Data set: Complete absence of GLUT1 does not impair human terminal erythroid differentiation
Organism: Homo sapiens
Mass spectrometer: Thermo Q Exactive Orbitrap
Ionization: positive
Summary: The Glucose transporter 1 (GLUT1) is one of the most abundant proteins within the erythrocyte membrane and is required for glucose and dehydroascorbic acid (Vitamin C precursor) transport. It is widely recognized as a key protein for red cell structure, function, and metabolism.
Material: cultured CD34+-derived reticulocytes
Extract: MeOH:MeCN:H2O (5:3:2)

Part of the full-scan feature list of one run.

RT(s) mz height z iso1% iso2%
135 530.2869 6.9e4 1 28 -
135 335.1247 4.1e4 - - -
135 313.1428 3.8e4 - - -
135 116.1436 2.1e4 - - -
135 552.2685 2.1e4 - - -
135 277.2157 1.6e4 - - -
135 263.1976 1.1e4 - - -
135 540.4625 7.6e3 - - -
135 367.3352 3.5e4 1 24 -
135 193.1585 2.2e4 - - -
135 650.4739 2.1e4 - - -
135 508.3754 1.8e4 - - -
135 430.3754 1.3e4 - - -
135 241.2158 1.0e4 - - -
135 265.2156 8.8e3 - - -
136 399.2500 9.9e4 - - -
136 704.5151 1.8e4 - - -
136 200.2006 8.0e4 - - -
136 660.4879 3.0e4 - - -
136 539.1277 2.6e4 - - -
137 616.4618 4.6e4 - - -
137 456.4037 2.2e4 - - -
137 672.4188 2.0e4 1 46 -
137 706.4507 1.8e4 - - -
137 282.2786 1.3e4 - - -
137 469.3640 1.1e4 - - -
137 165.0769 1.1e4 - - -
137 388.3929 9.6e3 - - -
137 510.3912 8.1e3 - - -
137 443.2091 9.8e4 - - -
137 324.2162 9.1e4 - - -
137 205.0856 8.7e4 - - -
137 528.4095 7.9e4 - - -
137 711.4064 7.8e4 1 44 -
137 572.4357 6.9e4 - - -
137 561.1095 6.7e4 1 45 28
137 317.1143 6.5e4 - - -
137 556.1538 6.1e4 - - -
137 667.4165 5.0e4 - - -
137 584.1852 4.5e4 1 43 28
137 650.4375 3.7e4 1 29 -
137 554.4769 2.9e4 1 49 -
137 341.1954 1.5e4 - - -
137 274.2734 9.3e3 - - -
137 554.1750 8.2e3 - - -
138 484.3834 8.6e4 - - -
138 521.1171 5.2e4 1 52 -
138 489.3388 3.3e4 - - -
138 291.2288 2.1e4 - - -
138 311.1781 1.7e4 - - -
138 219.1740 1.6e4 - - -
138 321.3145 1.4e4 - - -
138 468.3887 1.4e4 - - -
138 393.2970 1.4e4 - - -
138 559.5164 1.1e4 - - -
138 512.4147 9.4e3 - - -
138 401.2865 7.8e4 - - -
138 440.3573 7.4e4 - - -
138 396.3312 6.1e4 - - -
138 445.3126 4.9e4 - - -
138 360.3228 2.3e4 - - -
138 801.5510 2.1e4 - - -
138 424.3623 1.8e4 - - -
138 414.2689 9.4e3 - - -
138 553.3886 7.8e3 - - -
139 313.2343 9.7e4 - - -
139 357.2604 8.6e4 - - -
139 352.3049 5.1e4 - - -
139 291.2523 5.0e4 - - -
139 335.2785 3.9e4 - - -
139 399.3574 2.4e4 - - -
139 336.3101 2.3e4 - - -
139 380.3364 2.2e4 - - -
139 114.0746 1.2e4 - - -
139 421.3395 1.1e4 - - -
139 367.2631 9.2e3 - - -
139 96.9222 8.5e3 - - -
139 528.3077 8.2e3 - - -
139 672.4553 5.9e3 - - -
139 90.9772 1.1e5 - - -
139 269.2081 1.1e5 - - -
139 226.9511 4.7e4 - - -
139 128.1182 3.8e4 - - -
139 247.2263 3.3e4 - - -
139 158.9639 3.1e4 - - -
139 216.9224 2.5e4 - - -
139 135.0027 1.3e4 - - -
139 372.3465 1.2e4 - - -
139 537.5345 8.1e3 - - -
139 199.0937 7.6e3 - - -
140 328.3203 9.7e4 1 24 -
140 425.3382 5.8e4 1 31 -
140 403.3564 5.2e4 1 31 -
140 796.5195 3.4e4 1 50 -
140 271.1687 1.8e4 - - -
140 350.3024 1.5e4 - - -
140 265.2520 1.4e4 - - -
140 385.3456 1.3e4 - - -
140 448.4139 1.3e4 - - -
140 568.4922 9.4e3 - - -
140 478.2921 9.0e3 - - -
140 924.2679 8.6e3 - - -
140 144.1018 7.2e3 - - -
140 284.2942 1.2e5 1 19 -
140 283.2625 3.9e4 - - -
140 178.1223 8.5e3 - - -
140 736.4890 7.7e3 - - -
140 697.5233 7.4e3 - - -
141 425.2136 6.2e4 - - -
141 321.2394 5.0e4 - - -
141 299.2575 2.6e4 - - -
141 722.5086 1.6e4 - - -
141 283.2238 2.8e4 - - -
141 399.3234 1.2e4 - - -
141 100.5104 7.1e3 - - -
141 925.2690 6.6e3 - - -
141 126.0914 6.1e3 - - -
142 634.4511 1.8e4 - - -
142 114.1028 1.2e4 - - -
142 841.5749 9.1e3 - - -
142 659.4744 1.3e5 1 41 -
142 401.3406 1.1e5 1 30 -
142 682.5502 7.8e4 - - -
142 695.4114 3.6e4 - - -
142 575.5134 2.5e4 1 36 -
142 590.4250 2.0e4 - - -
142 383.3300 1.2e4 - - -
142 778.5341 1.1e4 - - -
142 115.0868 7.3e3 - - -
143 363.2499 1.9e4 - - -
143 175.0977 1.6e4 - - -
143 134.0711 1.4e4 - - -
143 794.6018 1.2e4 - - -
143 831.5569 9.0e3 - - -
143 651.4774 7.4e3 - - -
143 816.6438 5.8e3 - - -
143 122.0714 8.8e4 - - -
143 136.0868 4.8e4 - - -
143 124.0506 3.8e4 - - -
143 586.4515 3.3e4 - - -
143 137.0820 3.1e4 - - -
143 161.0819 2.4e4 - - -
143 84.0562 1.6e4 - - -
143 86.0607 1.5e4 - - -
143 111.0556 1.4e4 - - -
143 82.0658 1.0e4 - - -
143 177.0769 9.1e3 - - -
143 341.3966 8.0e3 - - -
144 140.0816 2.5e5 1 6 -
144 72.0690 2.3e5 - - -
144 179.0924 1.6e5 - - -
144 87.0923 8.8e4 - - -
144 163.0976 8.3e4 - - -
144 123.0791 7.9e4 - - -
144 98.0717 7.8e4 - - -
144 97.0765 7.2e4 - - -
144 95.0609 6.2e4 - - -
144 82.0532 6.1e4 - - -
144 128.1182 4.5e4 - - -
144 138.0660 4.4e4 - - -
144 542.4251 4.3e4 - - -
144 96.0561 4.3e4 - - -
144 68.0503 3.8e4 - - -
144 71.0612 3.7e4 - - -
144 70.0659 3.2e4 - - -
144 72.0452 2.9e4 - - -
144 120.0557 2.8e4 - - -
144 96.0687 2.4e4 - - -
144 751.4375 2.4e4 - - -
144 112.0508 1.7e4 - - -
144 547.3797 1.5e4 - - -
144 419.2759 1.5e4 - - -
144 76.0400 1.5e4 - - -
144 117.0660 1.4e4 - - -
144 112.0634 1.4e4 - - -
144 115.0504 1.4e4 - - -
144 165.0769 1.4e4 - - -
144 94.0530 1.2e4 - - -
144 84.0450 1.2e4 - - -
144 75.0560 1.1e4 - - -
144 97.0639 1.0e4 - - -
144 177.1132 9.4e3 - - -
144 749.6224 7.3e3 - - -
144 299.0785 2.3e5 1 13 -
144 322.0771 1.7e5 - - -
144 355.0691 1.4e5 1 27 21
144 248.0585 1.2e5 - - -
144 241.0738 1.0e5 - - -
144 150.0443 8.4e4 - - -
144 467.1240 7.0e4 - - -
144 282.0496 6.6e4 - - -
144 429.0880 6.3e4 1 33 -
144 299.0613 6.3e4 - - -
144 283.0474 5.8e4 - - -
144 191.0706 5.7e4 - - -
144 498.3991 5.1e4 - - -
144 744.5517 5.0e4 1 52 -
144 174.0399 4.6e4 - - -
144 323.0764 3.2e4 - - -
144 168.0548 3.0e4 - - -
